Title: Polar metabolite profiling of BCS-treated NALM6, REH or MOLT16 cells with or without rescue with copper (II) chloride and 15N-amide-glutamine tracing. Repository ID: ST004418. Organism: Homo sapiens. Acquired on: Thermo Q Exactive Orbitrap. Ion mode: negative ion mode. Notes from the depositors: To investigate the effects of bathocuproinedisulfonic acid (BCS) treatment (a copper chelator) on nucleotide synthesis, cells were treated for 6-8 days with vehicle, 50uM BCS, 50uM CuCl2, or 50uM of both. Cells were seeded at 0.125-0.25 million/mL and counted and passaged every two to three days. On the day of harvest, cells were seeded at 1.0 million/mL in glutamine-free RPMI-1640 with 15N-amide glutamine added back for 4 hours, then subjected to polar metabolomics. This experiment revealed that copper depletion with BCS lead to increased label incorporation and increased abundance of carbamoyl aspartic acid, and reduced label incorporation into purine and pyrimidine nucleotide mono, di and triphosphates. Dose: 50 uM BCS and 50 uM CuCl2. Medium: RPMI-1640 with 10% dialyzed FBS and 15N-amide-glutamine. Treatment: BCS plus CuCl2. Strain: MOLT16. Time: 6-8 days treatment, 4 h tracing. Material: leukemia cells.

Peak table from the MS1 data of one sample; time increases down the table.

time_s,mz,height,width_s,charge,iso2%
455,355.053,2.0e5,11,-,-
455,183.001,1.5e5,22,-,-
455,171.104,1.4e5,10,-,-
457,106.024,1.4e6,13,-,-
457,350.976,1.3e6,3,1,-
457,273.977,8.2e5,3,-,-
457,118.016,7.9e5,37,-,-
457,293.052,7.4e5,19,-,-
457,275.980,6.6e5,3,-,-
457,275.042,6.1e5,16,-,-
457,287.059,6.1e5,16,1,12
457,303.975,5.8e5,3,-,-
457,376.078,4.7e5,11,-,-
457,189.023,4.6e5,12,-,-
457,232.975,3.4e5,4,-,-
457,245.972,3.1e5,3,-,-
457,245.016,3.0e5,3,-,-
457,231.990,2.8e5,4,-,-
457,277.944,2.4e5,4,-,-
457,233.982,2.3e5,4,-,-
457,231.983,2.3e5,4,-,-
457,104.992,2.1e5,12,-,-
457,131.017,2.0e5,13,-,-
457,261.981,2.0e5,3,-,-
457,105.049,2.0e5,13,-,-
457,120.058,1.6e5,6,-,-
457,125.037,1.5e5,7,-,-
457,261.048,1.5e5,19,-,-
457,150.003,1.5e5,12,-,-
457,232.052,1.4e5,3,-,-
457,199.992,1.4e5,13,-,-
458,215.021,4.1e5,15,-,-
458,107.025,3.7e5,10,-,-
458,156.014,2.8e5,77,-,-
458,297.047,2.8e5,11,-,-
458,105.024,2.6e5,7,-,-
458,260.055,2.2e5,16,-,-
458,170.047,1.7e5,41,-,-
460,365.036,3.7e5,30,-,-
460,219.176,2.4e5,31,-,-
460,187.074,1.9e5,15,-,-
460,530.122,1.8e5,14,-,-
460,468.101,1.7e5,19,-,-
460,208.994,1.4e5,10,-,-
461,374.079,8.0e5,11,-,-
461,531.117,7.1e5,16,1,-
461,277.038,5.3e5,10,-,-
461,253.003,2.6e5,10,-,-
461,214.037,2.3e5,18,-,-
461,263.041,1.7e5,16,-,-
461,307.037,1.6e5,14,-,-
462,476.086,1.0e6,19,1,13
462,475.090,2.9e5,16,-,-
463,320.044,1.6e6,11,-,-
463,323.044,7.0e5,16,1,-
463,233.048,5.7e5,10,-,-
463,479.086,5.1e5,21,1,-
463,319.048,4.2e5,11,-,-
463,322.047,2.3e5,7,-,-
463,437.075,1.7e5,5,-,-
463,261.043,1.5e5,13,-,-
463,174.014,1.5e5,9,-,-
463,458.904,1.4e5,7,-,-
464,229.987,8.1e5,3,-,-
464,275.980,3.3e5,4,-,-
464,273.977,2.9e5,3,-,-
464,303.975,2.8e5,3,-,-
464,416.948,2.5e5,3,-,-
464,394.758,2.2e5,23,-,-
464,395.168,1.5e5,6,-,-
464,322.059,1.4e5,5,-,-
464,131.020,5.9e5,7,-,-
466,404.046,3.2e5,28,-,-
467,96.970,2.2e5,29,-,-
467,236.998,1.4e5,9,-,-
468,257.031,2.0e6,12,1,-
468,243.052,9.0e5,36,-,-
468,575.107,3.1e5,13,1,-
468,474.088,2.9e5,21,-,-
468,486.111,2.6e5,14,-,-
468,81.046,2.3e5,29,-,-
470,425.058,2.6e5,11,-,-
470,398.058,6.5e5,31,-,-
470,183.031,3.5e5,40,-,-
470,229.036,2.4e5,15,-,-
470,485.127,2.4e5,16,1,-
470,286.057,2.3e5,14,-,-
470,433.044,1.5e5,8,-,-
470,449.059,1.4e5,12,-,-
471,87.009,1.2e6,69,-,-
471,192.053,7.8e5,18,-,-
471,294.084,3.7e5,18,1,-
471,148.035,2.4e5,24,-,-
473,259.047,6.0e5,41,-,-
473,409.026,3.1e5,17,1,-
473,272.090,2.6e5,21,-,-
473,460.092,2.3e5,20,-,-
473,350.074,1.5e5,17,-,-
474,110.993,2.2e6,6,-,-
474,191.040,2.0e6,31,-,-
474,273.977,2.0e6,3,-,-
474,122.993,2.0e6,6,-,-
474,303.975,2.0e6,3,-,-
474,406.044,1.9e6,12,1,24
474,409.044,1.9e6,4,1,-
474,275.980,1.8e6,3,-,-
474,162.042,1.8e6,38,-,-
474,111.011,1.8e6,57,-,-
474,99.009,1.8e6,50,-,-
474,209.031,1.6e6,41,-,-
474,331.049,1.6e6,3,1,-
474,228.014,1.5e6,3,-,-
474,260.993,1.4e6,3,1,-
474,261.981,1.3e6,3,-,-
474,380.987,1.2e6,3,1,-
474,277.944,1.0e6,3,-,-
474,218.032,9.9e5,16,-,-
474,304.049,9.6e5,18,-,-
474,390.037,9.1e5,7,-,-
474,625.950,8.4e5,3,1,-
474,151.998,8.3e5,13,-,-
474,408.060,8.2e5,12,1,-
474,389.054,8.1e5,10,-,-
474,168.985,8.1e5,6,-,-
474,189.053,8.0e5,31,-,-
474,305.052,8.0e5,19,-,-
474,121.001,7.7e5,6,-,-
474,505.066,7.7e5,11,1,-
474,416.948,7.6e5,3,-,-
474,141.021,7.5e5,43,-,-
474,422.004,7.1e5,3,-,-
474,159.031,6.9e5,21,-,-
474,193.009,6.8e5,6,-,-
474,123.017,6.8e5,47,-,-
474,130.024,6.8e5,7,-,-
474,88.988,6.6e5,43,-,-
474,424.055,6.6e5,3,-,-
474,405.061,6.4e5,13,-,-
474,394.754,6.3e5,4,-,-
474,168.014,6.2e5,60,-,-
474,419.066,6.2e5,4,-,-
474,381.032,6.2e5,4,-,-
474,71.014,6.1e5,29,-,-
474,287.059,5.7e5,3,-,-
474,401.058,5.5e5,26,-,-
474,120.058,5.3e5,4,-,-
474,74.025,5.2e5,62,-,-
474,377.074,5.2e5,6,-,-
474,395.171,5.1e5,4,-,-
474,98.025,5.1e5,54,-,-
474,164.990,4.9e5,6,-,-
474,404.065,4.7e5,18,-,-
474,82.041,4.6e5,6,-,-
474,398.957,4.5e5,3,-,-
474,98.743,4.4e5,6,-,-
474,427.055,4.4e5,3,-,-
474,426.071,4.3e5,3,-,-
474,242.177,4.3e5,13,-,-
474,594.980,4.3e5,4,-,-
474,217.017,4.1e5,4,-,-
474,95.980,3.9e5,47,-,-
474,584.978,3.9e5,3,1,-
474,245.972,3.9e5,3,-,-
474,324.066,3.8e5,21,-,-
474,304.068,3.8e5,3,-,-
474,145.053,3.7e5,6,-,-
474,321.002,3.6e5,4,-,-
474,91.030,3.5e5,7,-,-
474,216.033,3.5e5,6,-,-
474,407.063,3.2e5,10,-,-
474,245.031,3.2e5,3,-,-
474,291.009,3.2e5,13,-,-
474,249.043,3.2e5,3,-,-
474,350.055,3.1e5,3,-,-
474,418.068,3.0e5,4,-,-
474,523.076,2.9e5,12,1,-
474,317.033,2.9e5,4,-,-
474,367.008,2.8e5,3,-,-
474,410.961,2.8e5,3,-,-
474,131.037,2.8e5,16,-,-
474,96.978,2.7e5,38,-,-
474,421.056,2.6e5,3,-,-
474,199.172,2.6e5,97,-,-
474,197.978,2.5e5,6,-,-
474,303.052,2.4e5,19,-,-
474,125.037,2.3e5,6,-,-
474,422.076,2.3e5,4,-,-
474,385.053,2.3e5,4,-,-
474,330.047,2.3e5,6,-,-
474,347.044,2.3e5,7,-,-
474,373.022,2.3e5,6,-,-
474,503.085,2.2e5,14,-,-
474,555.022,2.2e5,4,-,-
474,127.042,2.1e5,19,-,-
474,190.106,2.1e5,10,-,-
474,328.068,2.1e5,13,-,-
474,226.019,2.1e5,6,-,-
474,225.042,2.0e5,31,-,-
474,190.046,2.0e5,12,-,-
474,288.073,2.0e5,6,-,-
474,96.009,1.9e5,29,-,-
474,231.063,1.9e5,3,-,-
474,288.976,1.9e5,4,-,-
474,605.005,1.9e5,4,-,-
474,256.237,1.9e5,12,-,-
474,256.047,1.9e5,3,-,-
474,243.063,1.9e5,17,-,-
474,193.037,1.8e5,7,-,-
474,457.045,1.8e5,6,-,-
474,118.053,1.7e5,6,-,-
474,426.058,1.6e5,4,-,-
474,237.125,1.6e5,4,-,-
474,227.203,1.5e5,15,-,-
474,131.000,1.4e5,6,-,-
476,234.063,5.7e5,17,-,-
476,189.005,4.8e5,24,-,-
476,262.058,4.7e5,18,-,-
477,87.009,1.5e6,12,-,-
477,382.064,1.3e6,19,1,-
477,201.042,1.1e6,40,-,-
477,364.053,5.5e5,18,-,-
477,504.083,4.8e5,12,-,-
477,130.023,4.6e5,6,-,-
477,405.048,4.6e5,16,-,-
477,616.087,3.3e5,22,-,-
477,403.034,3.0e5,14,-,-
477,364.070,2.7e5,9,1,-
477,325.998,2.7e5,12,-,-
477,132.032,2.5e5,13,-,-
477,419.036,2.3e5,19,-,-
477,372.972,2.1e5,14,-,-
477,423.071,2.0e5,13,-,-
477,294.010,1.9e5,18,-,-
477,520.076,1.5e5,12,-,-
477,251.998,1.5e5,7,-,-
477,423.059,1.4e5,19,-,-
477,203.021,1.4e5,13,-,-
477,361.023,1.4e5,4,-,-
479,131.020,1.2e6,12,1,-
479,115.042,2.2e5,22,-,-
479,400.074,2.1e5,17,-,-
479,164.058,1.8e5,18,-,-
479,125.026,1.8e5,15,-,-
479,137.026,1.7e5,22,-,-
479,183.042,1.6e5,21,-,-
479,190.030,1.6e5,9,-,-
479,402.049,1.5e5,9,-,-
479,207.024,1.4e5,19,-,-
480,403.061,2.2e6,22,-,-
480,381.080,1.3e6,18,1,7
480,357.095,2.6e5,15,-,-
480,129.057,1.6e5,19,-,-
482,380.065,1.3e6,9,1,-
482,229.987,9.1e5,3,-,-
482,86.025,7.6e5,41,-,-
482,172.959,7.0e5,6,-,-
482,336.075,4.6e5,7,1,-
482,204.052,4.3e5,19,-,-
482,232.047,4.0e5,16,-,-
482,379.069,3.7e5,9,-,-
482,334.059,3.5e5,12,-,-
482,399.090,2.9e5,14,-,-
482,156.014,2.8e5,31,-,-
482,389.066,2.4e5,14,-,-
482,142.016,2.3e5,18,-,-
482,273.977,2.0e5,6,-,-
482,330.052,1.9e5,6,-,-
482,379.034,1.9e5,10,-,-
482,395.000,1.7e5,4,-,-
482,170.011,1.7e5,16,-,-
482,270.009,1.6e5,6,-,-
482,139.053,1.5e5,15,-,-
482,248.091,1.4e5,9,-,-
482,332.063,1.4e5,13,-,-
483,495.081,1.7e5,12,-,-
483,378.049,2.1e6,7,1,51
483,362.042,2.0e6,7,-,-
483,277.038,1.8e6,6,1,-
483,477.070,9.4e5,10,1,-
483,433.080,8.7e5,9,1,-
483,375.039,6.9e5,7,-,-
483,361.058,6.1e5,9,-,-
483,346.079,5.3e5,16,1,-
483,276.041,4.6e5,6,1,42
483,153.068,4.0e5,12,-,-
483,192.041,4.0e5,28,-,-
483,255.063,3.1e5,7,-,-
483,476.073,2.9e5,7,-,-
483,91.022,2.8e5,32,-,-
483,432.084,2.3e5,9,-,-
483,374.042,2.2e5,3,-,-
483,318.064,2.2e5,10,-,-
483,345.028,2.0e5,9,-,-
483,393.050,1.9e5,4,-,-
483,351.038,1.9e5,8,-,-
483,397.008,1.6e5,10,-,-
483,290.070,1.6e5,6,-,-
483,333.028,1.6e5,13,-,-
484,327.048,8.8e5,9,1,6
484,377.053,5.2e5,10,-,-
485,372.080,3.1e5,4,-,-
485,266.999,2.9e5,13,-,-
485,370.064,2.1e5,14,-,-
486,415.100,1.6e5,13,-,-
486,376.051,8.2e5,16,-,-
486,320.063,7.7e5,16,1,-
486,222.063,3.2e5,10,-,-
486,140.037,2.1e5,25,-,-
486,164.040,1.8e5,12,-,-
488,133.016,2.0e6,13,-,-
488,110.026,5.3e5,43,-,-
488,136.042,3.2e5,110,-,-
488,403.556,1.9e5,11,-,-
488,247.064,1.4e5,16,-,-
489,402.992,3.8e5,12,1,-
489,122.026,2.9e5,73,-,-
489,219.176,2.4e5,32,-,-
489,411.089,1.8e5,8,-,-
489,73.030,1.6e5,15,-,-
489,198.006,1.4e5,10,-,-
490,373.071,1.4e6,9,1,-
490,291.054,8.4e5,16,1,-
490,372.074,3.7e5,9,-,-
490,393.080,3.7e5,9,-,-
490,366.088,2.6e5,12,-,-
491,212.076,1.3e6,75,-,-
491,229.987,7.0e5,4,-,-
491,162.970,3.6e5,10,-,-
491,165.021,3.1e5,68,-,-
491,275.980,2.1e5,4,-,-
491,273.977,2.1e5,2,-,-
491,303.975,2.0e5,6,-,-
491,183.014,1.9e5,21,-,-
491,290.058,1.9e5,15,-,-
491,82.041,1.5e5,6,-,-
491,228.014,1.5e5,4,-,-
492,231.033,1.9e5,4,-,-
492,109.042,7.4e5,18,-,-
492,163.019,6.5e5,10,-,-
492,153.032,4.6e5,28,-,-
492,185.113,2.3e5,31,-,-
492,115.078,2.3e5,21,-,-
492,387.067,2.2e5,9,-,-
493,365.085,2.2e6,11,-,-
493,305.025,1.4e5,13,-,-
493,195.052,1.9e6,15,-,-
493,369.014,1.4e6,16,1,-
493,353.090,1.0e6,8,-,-
493,163.080,6.3e5,7,-,-
493,345.076,6.2e5,6,-,-
493,367.070,5.7e5,9,1,-
493,246.063,4.3e5,13,-,-
493,446.991,3.9e5,16,-,-
493,229.960,3.6e5,22,-,-
493,157.063,3.6e5,10,-,-
493,176.058,3.1e5,10,-,-
493,219.052,3.0e5,13,-,-
493,141.021,2.9e5,26,-,-
493,352.094,2.9e5,9,-,-
493,375.086,2.8e5,4,1,-
493,166.016,2.6e5,22,-,-
493,392.096,2.4e5,6,-,-
493,377.035,2.2e5,25,-,-
493,262.018,2.2e5,10,-,-
493,103.032,2.2e5,16,-,-
493,185.970,1.8e5,9,-,-
493,335.207,1.6e5,13,-,-
493,344.079,1.4e5,6,-,-
495,349.015,2.6e5,15,1,-
495,71.014,8.0e5,6,-,-
495,258.024,2.7e5,10,-,-
495,171.141,2.0e5,21,-,-
495,315.034,1.7e5,28,-,-
496,339.074,1.0e6,11,1,-
496,338.078,3.6e5,9,-,-
496,353.009,3.3e5,12,-,-
496,292.087,2.4e5,8,-,-
496,356.056,2.2e5,25,-,-
496,365.014,2.1e5,15,-,-
496,343.034,1.9e5,10,-,-
496,339.064,1.9e5,10,-,-
496,293.070,1.7e5,13,-,-
496,130.089,1.7e5,23,-,-
496,394.009,1.5e5,12,-,-
498,349.040,1.8e6,16,-,-
498,245.044,6.7e5,10,-,-
498,135.025,1.2e6,6,-,-
498,396.971,3.7e5,6,-,-
498,322.994,2.8e5,11,-,-
498,371.029,2.1e5,9,-,-
498,139.025,2.0e5,23,-,-
498,330.077,1.8e5,4,-,-
498,664.119,1.6e5,12,-,-
498,291.024,1.5e5,6,-,-
498,329.063,1.4e5,10,-,-
499,309.054,9.5e5,9,-,-
499,354.069,3.7e5,10,1,-
499,307.067,3.6e5,6,-,-
499,351.055,3.4e5,9,-,-
499,106.042,3.4e5,4,-,-
